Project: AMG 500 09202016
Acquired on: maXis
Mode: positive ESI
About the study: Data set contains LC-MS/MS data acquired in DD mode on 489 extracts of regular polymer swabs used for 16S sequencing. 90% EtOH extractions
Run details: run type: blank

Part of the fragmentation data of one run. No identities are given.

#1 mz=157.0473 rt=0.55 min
157.047 = 100
151.023 = 7
135.021 = 9
124.054 = 11
115.034 = 7
113.032 = 9
110.106 = 6
104.849 = 9
97.104 = 9
81.034 = 10

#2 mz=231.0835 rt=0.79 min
231.085 = 100
219.943 = 6
218.120 = 10
213.002 = 7
201.917 = 6
191.028 = 9
161.013 = 7
143.141 = 7
109.065 = 7
95.085 = 7

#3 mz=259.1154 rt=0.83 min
259.116 = 100
257.095 = 24
249.020 = 14
214.092 = 13
204.013 = 14
201.082 = 15
200.199 = 16
199.173 = 17
181.000 = 13
84.961 = 15

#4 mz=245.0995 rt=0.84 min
245.099 = 100
232.117 = 12
227.106 = 7
204.937 = 7
203.980 = 7
203.037 = 9
185.099 = 7
149.131 = 8
133.063 = 10
123.115 = 9

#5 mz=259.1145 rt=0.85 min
259.114 = 100
257.254 = 5
257.110 = 13
255.226 = 5
199.004 = 5
174.990 = 6
157.013 = 4
116.970 = 5
95.085 = 8
88.078 = 6

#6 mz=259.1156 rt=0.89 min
259.116 = 100
257.242 = 7
257.102 = 6
234.988 = 4
223.048 = 5
213.012 = 4
209.921 = 7
167.017 = 5
165.129 = 5
81.070 = 4

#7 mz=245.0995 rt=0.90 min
245.097 = 100
227.088 = 16
227.006 = 10
184.171 = 17
175.117 = 15
155.951 = 14
149.013 = 10
136.951 = 11
95.082 = 13
84.089 = 16

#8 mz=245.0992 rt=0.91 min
245.100 = 100
243.100 = 15
232.972 = 12
227.199 = 11
203.029 = 11
153.125 = 13
111.079 = 17
99.119 = 11
97.101 = 12
81.077 = 11

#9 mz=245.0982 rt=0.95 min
245.098 = 100
237.105 = 11
232.151 = 19
207.149 = 9
166.166 = 10
110.107 = 8
109.105 = 10
98.071 = 11
91.062 = 9
79.053 = 11

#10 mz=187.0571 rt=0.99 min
187.057 = 100
181.955 = 8
174.037 = 6
173.111 = 6
163.937 = 14
135.944 = 7
129.095 = 7
128.952 = 10
118.941 = 7
114.969 = 9

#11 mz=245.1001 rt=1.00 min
245.099 = 100
201.122 = 8
200.114 = 8
193.087 = 7
170.088 = 9
160.103 = 9
143.036 = 8
132.952 = 10
129.052 = 10
100.111 = 8

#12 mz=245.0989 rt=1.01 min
245.100 = 100
242.950 = 9
226.069 = 9
211.931 = 10
183.175 = 10
173.896 = 11
149.098 = 9
137.009 = 9
127.110 = 9
95.085 = 11

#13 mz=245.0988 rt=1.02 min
245.099 = 100
227.021 = 15
204.042 = 12
161.969 = 10
154.047 = 11
131.046 = 7
116.965 = 9
97.037 = 12
88.074 = 9
86.103 = 10

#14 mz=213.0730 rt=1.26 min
213.074 = 100
198.033 = 12
196.129 = 11
195.121 = 78
179.105 = 13
171.956 = 10
133.084 = 18
108.087 = 9
107.072 = 9
84.958 = 10

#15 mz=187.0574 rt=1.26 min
187.056 = 100
181.949 = 20
168.968 = 14
163.938 = 15
146.962 = 12
141.056 = 7
136.952 = 23
120.981 = 9
119.949 = 9
113.966 = 9

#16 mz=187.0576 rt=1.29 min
187.056 = 100
181.952 = 20
177.975 = 7
174.113 = 12
141.048 = 8
128.948 = 6
123.943 = 8
119.974 = 16
114.094 = 7
95.017 = 8

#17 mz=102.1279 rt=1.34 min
102.127 = 100
102.053 = 11
101.059 = 11

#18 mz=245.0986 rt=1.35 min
245.099 = 100
218.027 = 9
207.048 = 10
203.034 = 8
195.137 = 8
184.169 = 9
175.091 = 7
115.036 = 11
104.092 = 11
83.975 = 7

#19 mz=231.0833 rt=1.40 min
231.083 = 100
221.961 = 10
205.137 = 14
184.141 = 12
179.022 = 8
161.009 = 8
136.036 = 8
115.074 = 10
85.065 = 10
83.045 = 8

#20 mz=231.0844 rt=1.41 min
231.085 = 100
215.007 = 8
212.922 = 11
209.002 = 8
207.978 = 9
173.120 = 16
137.132 = 8
137.014 = 8
132.959 = 8
86.106 = 9

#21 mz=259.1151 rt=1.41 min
259.116 = 100
257.101 = 7
241.095 = 8
240.145 = 6
221.982 = 6
215.204 = 8
212.940 = 6
209.037 = 7
164.149 = 7
149.012 = 9

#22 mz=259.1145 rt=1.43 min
259.117 = 100
257.189 = 4
257.095 = 10
243.204 = 5
240.226 = 4
224.171 = 4
199.172 = 5
149.010 = 6
87.046 = 5
86.093 = 5

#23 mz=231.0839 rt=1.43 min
231.084 = 100
206.973 = 9
186.992 = 9
172.956 = 13
155.071 = 11
143.036 = 11
121.100 = 9
116.984 = 11
113.037 = 12
100.992 = 15

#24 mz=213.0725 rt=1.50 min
213.073 = 100
197.117 = 9
195.120 = 19
155.020 = 6
125.983 = 7
121.034 = 8
104.956 = 7
91.060 = 8
89.054 = 11
84.963 = 9

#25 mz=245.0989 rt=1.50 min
245.102 = 100
217.010 = 7
203.035 = 18
202.957 = 10
190.873 = 7
159.969 = 9
125.093 = 11
113.031 = 9
100.968 = 10
95.064 = 7

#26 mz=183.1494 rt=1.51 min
183.146 = 54
159.966 = 41
157.142 = 9
156.138 = 100
141.960 = 18
131.975 = 37
119.065 = 11
115.977 = 9
113.963 = 36
97.969 = 16

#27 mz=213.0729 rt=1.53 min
213.070 = 100
197.124 = 9
195.124 = 61
144.001 = 9
135.108 = 8
133.086 = 10
107.068 = 14
96.089 = 8
93.021 = 13
89.061 = 9

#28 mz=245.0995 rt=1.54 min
245.099 = 100
243.089 = 9
221.103 = 8
219.122 = 8
210.144 = 9
187.055 = 8
169.097 = 8
151.072 = 6
99.117 = 12
81.068 = 8

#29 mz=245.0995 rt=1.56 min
245.099 = 100
222.934 = 10
209.188 = 9
200.981 = 8
185.925 = 9
176.950 = 8
173.089 = 10
149.132 = 9
132.959 = 10
109.103 = 13

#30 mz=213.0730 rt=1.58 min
213.074 = 100
199.948 = 13
195.122 = 41
186.934 = 19
168.977 = 15
127.046 = 15
113.058 = 18
90.061 = 12
89.059 = 37
83.049 = 19

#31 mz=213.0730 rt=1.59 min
213.073 = 100
204.058 = 7
195.121 = 52
176.946 = 9
169.158 = 12
158.993 = 12
153.087 = 10
149.043 = 13
133.086 = 16
89.058 = 18

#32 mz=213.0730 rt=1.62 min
213.073 = 100
195.118 = 42
167.064 = 10
147.025 = 12
143.999 = 15
133.084 = 19
125.985 = 23
107.065 = 10
102.969 = 9
99.043 = 10

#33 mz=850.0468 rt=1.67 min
850.047 = 18
809.002 = 10
808.003 = 100
675.982 = 14
655.969 = 6
543.965 = 7
317.934 = 6
248.918 = 6
245.937 = 20
175.990 = 9

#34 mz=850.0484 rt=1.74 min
809.004 = 21
808.000 = 100
675.977 = 15
583.977 = 4
563.958 = 8
543.964 = 9
320.910 = 4
319.932 = 7
299.921 = 4
243.940 = 9

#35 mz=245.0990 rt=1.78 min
245.100 = 100
223.014 = 13
221.026 = 14
219.881 = 10
203.998 = 12
184.177 = 16
176.056 = 10
173.077 = 11
150.967 = 12
83.084 = 10

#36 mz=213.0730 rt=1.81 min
213.074 = 100
195.124 = 69
193.029 = 9
183.175 = 10
158.035 = 10
158.021 = 8
133.085 = 14
93.069 = 10
89.055 = 14
84.959 = 9

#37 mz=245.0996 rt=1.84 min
231.053 = 55
226.214 = 56
207.140 = 51
203.066 = 47
203.029 = 65
195.052 = 62
183.173 = 100
141.031 = 62
119.066 = 53
82.981 = 47

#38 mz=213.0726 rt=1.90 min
213.074 = 100
209.019 = 6
196.121 = 13
195.126 = 43
179.100 = 6
174.991 = 7
143.999 = 6
133.083 = 6
89.061 = 10
84.962 = 6

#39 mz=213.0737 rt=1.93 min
213.074 = 100
196.135 = 11
195.121 = 31
194.169 = 5
176.104 = 7
167.068 = 7
154.939 = 7
133.085 = 27
132.959 = 7
89.061 = 16

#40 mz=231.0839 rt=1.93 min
231.083 = 100
202.047 = 7
186.090 = 11
134.942 = 8
130.864 = 4
118.036 = 3
116.006 = 10
99.989 = 7
97.064 = 9

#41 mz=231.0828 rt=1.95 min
231.085 = 100
213.004 = 9
207.010 = 7
195.098 = 8
164.913 = 7
162.018 = 14
161.011 = 7
119.975 = 8
99.117 = 7
85.029 = 8

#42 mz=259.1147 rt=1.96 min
259.116 = 100
253.926 = 9
245.924 = 7
240.163 = 7
203.184 = 8
193.106 = 9
169.084 = 7
149.019 = 9
138.026 = 10
117.086 = 7

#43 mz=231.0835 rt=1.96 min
231.081 = 100
207.960 = 12
166.973 = 9
160.979 = 9
155.035 = 12
153.088 = 16
148.122 = 8
116.002 = 12
89.056 = 9
78.999 = 14

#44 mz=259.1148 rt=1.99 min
259.114 = 100
205.000 = 7
201.162 = 9
182.923 = 6
173.153 = 9
147.115 = 9
141.066 = 9
129.050 = 9
119.003 = 7
81.072 = 13

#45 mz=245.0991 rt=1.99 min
245.099 = 100
203.179 = 7
203.114 = 4
162.993 = 17
141.059 = 11
133.100 = 10
102.948 = 11
92.035 = 17
85.100 = 11

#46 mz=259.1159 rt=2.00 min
259.114 = 100
257.260 = 10
251.038 = 12
198.114 = 12
181.041 = 12
169.064 = 12
151.980 = 11
113.073 = 11
87.046 = 11
83.049 = 10

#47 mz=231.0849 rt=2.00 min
231.084 = 100
213.182 = 15
191.958 = 17
183.111 = 16
129.050 = 13
126.876 = 21
114.965 = 17
97.992 = 13
84.042 = 17
83.087 = 18

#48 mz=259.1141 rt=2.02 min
259.113 = 100
257.249 = 8
241.187 = 8
171.050 = 14
167.024 = 14
149.014 = 8
129.050 = 7
122.107 = 12
121.031 = 12
83.049 = 7

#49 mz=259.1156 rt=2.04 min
259.113 = 100
241.215 = 17
238.155 = 12
235.011 = 12
230.250 = 7
223.032 = 6
217.924 = 6
181.038 = 10
161.128 = 10

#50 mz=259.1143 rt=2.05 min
259.115 = 100
257.230 = 4
223.046 = 13
203.006 = 3
193.062 = 8
184.076 = 6
167.918 = 6
101.985 = 5
88.077 = 9
83.086 = 5

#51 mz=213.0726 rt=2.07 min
213.075 = 100
199.122 = 8
196.125 = 6
195.123 = 38
163.029 = 5
162.007 = 6
133.078 = 5
125.987 = 11
95.083 = 6
89.061 = 17

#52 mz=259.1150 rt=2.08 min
259.119 = 100
235.089 = 5
223.043 = 6
212.022 = 7
179.113 = 6
167.019 = 6
151.012 = 7
149.016 = 6
81.071 = 7
81.036 = 6

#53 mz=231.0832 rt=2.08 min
231.082 = 100
213.908 = 11
212.139 = 6
209.037 = 10
191.027 = 7
184.169 = 9
146.967 = 7
133.025 = 9
119.002 = 8
81.068 = 8

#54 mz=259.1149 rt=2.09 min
259.113 = 100
230.254 = 7
225.146 = 9
218.081 = 6
211.204 = 5
173.082 = 6
133.103 = 6
105.030 = 7
87.046 = 6
81.072 = 6

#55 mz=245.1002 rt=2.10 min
245.100 = 100
217.063 = 7
183.171 = 6
177.169 = 9
171.065 = 7
119.971 = 6
97.991 = 6
94.065 = 8
85.065 = 7
77.018 = 6

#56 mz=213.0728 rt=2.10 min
213.072 = 100
196.125 = 7
195.121 = 47
193.089 = 6
162.006 = 7
143.997 = 7
139.111 = 7
133.086 = 14
105.973 = 7
95.049 = 6

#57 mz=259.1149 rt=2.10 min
259.115 = 100
257.098 = 11
240.233 = 8
238.096 = 7
218.045 = 9
202.997 = 10
197.106 = 10
167.020 = 8
109.102 = 8
95.085 = 7

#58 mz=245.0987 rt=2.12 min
245.098 = 100
229.067 = 9
221.011 = 10
189.136 = 9
186.972 = 9
183.173 = 6
183.099 = 11
154.963 = 8
131.973 = 9
97.065 = 3

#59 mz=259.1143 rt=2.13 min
259.111 = 100
241.138 = 7
225.215 = 7
201.052 = 7
186.984 = 8
167.022 = 7
155.026 = 8
111.079 = 8
102.063 = 7
85.026 = 8

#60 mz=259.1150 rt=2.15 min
259.114 = 100
246.140 = 4
240.243 = 4
202.995 = 9
190.884 = 4
161.053 = 5
159.943 = 5
129.049 = 4
128.043 = 5
85.097 = 4

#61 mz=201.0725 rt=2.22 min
201.073 = 100
176.974 = 12
170.999 = 5
163.032 = 7
159.980 = 5
137.054 = 6
132.970 = 5
114.973 = 5
104.988 = 5
102.971 = 7

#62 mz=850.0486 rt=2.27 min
850.050 = 11
809.005 = 20
808.000 = 100
675.976 = 9
319.932 = 4
276.967 = 2
248.920 = 3
246.922 = 6
245.936 = 6
155.000 = 2

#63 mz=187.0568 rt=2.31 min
187.059 = 100
181.976 = 30
181.951 = 41
181.124 = 12
169.124 = 13
163.961 = 12
153.959 = 17
145.930 = 12
141.958 = 14
114.973 = 11

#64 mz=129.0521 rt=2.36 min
129.052 = 100
116.970 = 6
111.078 = 10
105.018 = 8
100.943 = 6
83.086 = 7
82.065 = 6

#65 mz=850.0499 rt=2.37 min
850.047 = 21
809.004 = 19
808.000 = 100
675.986 = 13
431.941 = 11
319.934 = 6
248.915 = 7
246.921 = 11
245.940 = 14
175.991 = 6

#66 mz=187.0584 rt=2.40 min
187.057 = 100
181.948 = 26
174.093 = 13
157.959 = 16
141.954 = 14
131.001 = 11
128.953 = 22
127.897 = 13
117.074 = 13
113.962 = 20

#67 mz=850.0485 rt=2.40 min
850.055 = 15
809.001 = 25
807.999 = 100
675.982 = 9
247.935 = 4
245.937 = 15
243.940 = 6
227.926 = 4
212.920 = 6
182.970 = 5

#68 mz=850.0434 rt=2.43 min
850.053 = 21
809.011 = 25
808.001 = 100
675.986 = 12
319.934 = 9
299.924 = 8
246.924 = 8
245.934 = 8
225.927 = 9
212.917 = 8

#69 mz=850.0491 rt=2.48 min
850.054 = 5
810.000 = 5
809.004 = 17
808.003 = 100
675.960 = 12
655.973 = 6
451.954 = 5
248.911 = 7
245.935 = 9
182.968 = 5

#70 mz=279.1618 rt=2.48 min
247.007 = 17
220.073 = 10
204.948 = 13
195.020 = 14
181.041 = 10
152.968 = 11
150.023 = 16
149.023 = 100
147.045 = 13
95.087 = 12

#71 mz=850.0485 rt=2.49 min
850.046 = 16
810.006 = 5
809.006 = 15
808.001 = 100
675.982 = 12
655.973 = 4
563.970 = 5
320.930 = 3
246.919 = 8
245.936 = 6

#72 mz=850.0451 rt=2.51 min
850.051 = 7
810.011 = 5
809.006 = 14
808.000 = 100
675.984 = 14
655.969 = 5
299.927 = 4
246.921 = 7
245.936 = 7
227.926 = 6

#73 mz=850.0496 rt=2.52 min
850.048 = 10
808.997 = 18
808.000 = 100
675.977 = 12
299.929 = 4
247.934 = 4
245.936 = 10
227.925 = 5
185.951 = 9
175.989 = 9

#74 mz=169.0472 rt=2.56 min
169.046 = 100
151.096 = 100
149.011 = 26
147.049 = 23
133.064 = 8
133.035 = 11
132.957 = 9
113.027 = 13
89.058 = 12
81.069 = 9

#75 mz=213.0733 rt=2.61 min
213.073 = 100
195.123 = 40
186.066 = 4
181.130 = 6
162.015 = 5
152.074 = 5
134.090 = 8
133.084 = 8
129.047 = 9
89.059 = 11

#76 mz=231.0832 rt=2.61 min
231.085 = 100
212.159 = 7
207.952 = 5
189.031 = 8
186.909 = 4
173.061 = 8
171.058 = 6
86.102 = 9
79.055 = 10

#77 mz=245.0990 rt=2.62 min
245.099 = 100
226.179 = 7
222.021 = 7
174.026 = 5
150.973 = 7

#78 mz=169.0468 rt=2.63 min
169.044 = 100
153.097 = 11
151.095 = 98
146.070 = 8
133.082 = 16
133.061 = 4
131.000 = 7
117.055 = 6
107.065 = 6
89.061 = 35

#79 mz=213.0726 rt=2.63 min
213.071 = 100
195.123 = 14
190.967 = 5
179.005 = 9
162.004 = 5
141.074 = 8
133.094 = 6
125.067 = 13
121.097 = 7
89.058 = 7

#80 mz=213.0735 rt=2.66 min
213.073 = 100
196.124 = 7
195.122 = 23
162.010 = 6
145.046 = 9
143.995 = 6
133.085 = 27
131.029 = 6
114.017 = 7
89.057 = 18

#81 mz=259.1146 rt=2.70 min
259.114 = 100
257.096 = 5
213.154 = 4
213.077 = 5
199.171 = 4
161.058 = 4
149.010 = 4
125.102 = 6
124.073 = 3
117.094 = 5

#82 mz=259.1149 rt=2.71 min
259.116 = 100
257.263 = 3
257.229 = 3
252.957 = 3
241.085 = 3
224.120 = 3
205.197 = 5
173.051 = 4
131.086 = 4
103.072 = 3

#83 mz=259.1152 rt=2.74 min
259.116 = 100
257.099 = 14
210.067 = 6
195.029 = 5
184.985 = 2
149.007 = 4
132.060 = 7
87.043 = 6

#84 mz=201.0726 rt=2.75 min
201.075 = 100
176.974 = 7
157.978 = 5
155.052 = 6
146.958 = 9
131.968 = 8
129.955 = 8
128.947 = 7
87.033 = 28
86.952 = 10

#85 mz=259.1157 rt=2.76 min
259.114 = 100
257.096 = 4
213.053 = 7
198.159 = 5
188.085 = 5
169.101 = 2
167.026 = 3
132.089 = 4
118.999 = 5

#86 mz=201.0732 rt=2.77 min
201.069 = 100
196.121 = 17
183.096 = 7
180.998 = 9
157.098 = 11
156.140 = 14
128.950 = 19
107.083 = 14
88.042 = 11
87.033 = 18

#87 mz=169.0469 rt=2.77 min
169.047 = 58
167.018 = 8
157.022 = 12
151.096 = 100
150.873 = 8
143.931 = 6
126.952 = 5
108.090 = 7
107.071 = 9
89.058 = 18

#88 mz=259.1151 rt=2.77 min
259.116 = 100
257.255 = 7
257.101 = 11
223.166 = 7
213.079 = 10
187.041 = 7
184.987 = 7
95.079 = 7
93.070 = 8
85.098 = 7

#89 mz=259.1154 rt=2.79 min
259.114 = 100
213.071 = 4
203.004 = 6
176.983 = 4
153.129 = 6
143.093 = 9
130.998 = 5
79.056 = 6

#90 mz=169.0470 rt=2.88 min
169.047 = 83
163.033 = 5
158.828 = 8
152.099 = 6
151.097 = 100
133.047 = 4
126.094 = 12
107.071 = 5
89.060 = 26
85.103 = 7

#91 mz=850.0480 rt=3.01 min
850.042 = 9
809.014 = 14
808.000 = 100
695.990 = 7
675.981 = 5
583.977 = 4
319.931 = 5
299.927 = 8
246.919 = 12
245.936 = 8

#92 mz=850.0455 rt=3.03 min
850.051 = 12
809.005 = 19
808.001 = 100
675.979 = 9
563.965 = 6
543.966 = 6
319.935 = 4
299.928 = 4
245.937 = 6
243.940 = 3

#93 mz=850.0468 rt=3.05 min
850.045 = 12
809.000 = 15
808.001 = 100
675.983 = 10
655.976 = 7
543.965 = 6
451.960 = 5
248.915 = 7
245.936 = 14
243.940 = 6

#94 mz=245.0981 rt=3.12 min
245.100 = 100
230.905 = 11
230.139 = 9
228.233 = 26
226.181 = 18
171.001 = 8
169.015 = 10
152.900 = 9
109.103 = 22
106.087 = 14

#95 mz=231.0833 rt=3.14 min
231.083 = 100
229.104 = 8
213.127 = 5
207.949 = 13
202.212 = 9
179.137 = 8
129.018 = 9
93.068 = 7
83.087 = 9

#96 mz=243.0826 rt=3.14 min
243.082 = 100
200.998 = 9
191.137 = 7
184.964 = 13
156.132 = 11
125.125 = 17
123.115 = 6
107.083 = 10
83.049 = 7

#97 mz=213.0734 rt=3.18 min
213.073 = 100
196.124 = 8
195.125 = 16
170.055 = 9
155.075 = 7
153.005 = 9
113.965 = 14
99.116 = 4
89.061 = 27
84.964 = 10

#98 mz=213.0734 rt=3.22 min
213.073 = 100
195.122 = 16
177.098 = 2
170.062 = 4
159.067 = 8
149.093 = 5
133.084 = 16
110.105 = 4

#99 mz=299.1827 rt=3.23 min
299.183 = 100
297.123 = 15
257.245 = 23
252.907 = 15
239.237 = 22
172.138 = 15
151.090 = 16
107.075 = 22
105.036 = 15
87.045 = 25

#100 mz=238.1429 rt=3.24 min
238.146 = 100
219.104 = 7
185.934 = 6
179.120 = 14
178.120 = 71
148.081 = 12
137.095 = 11
121.088 = 8
119.083 = 7
89.062 = 8
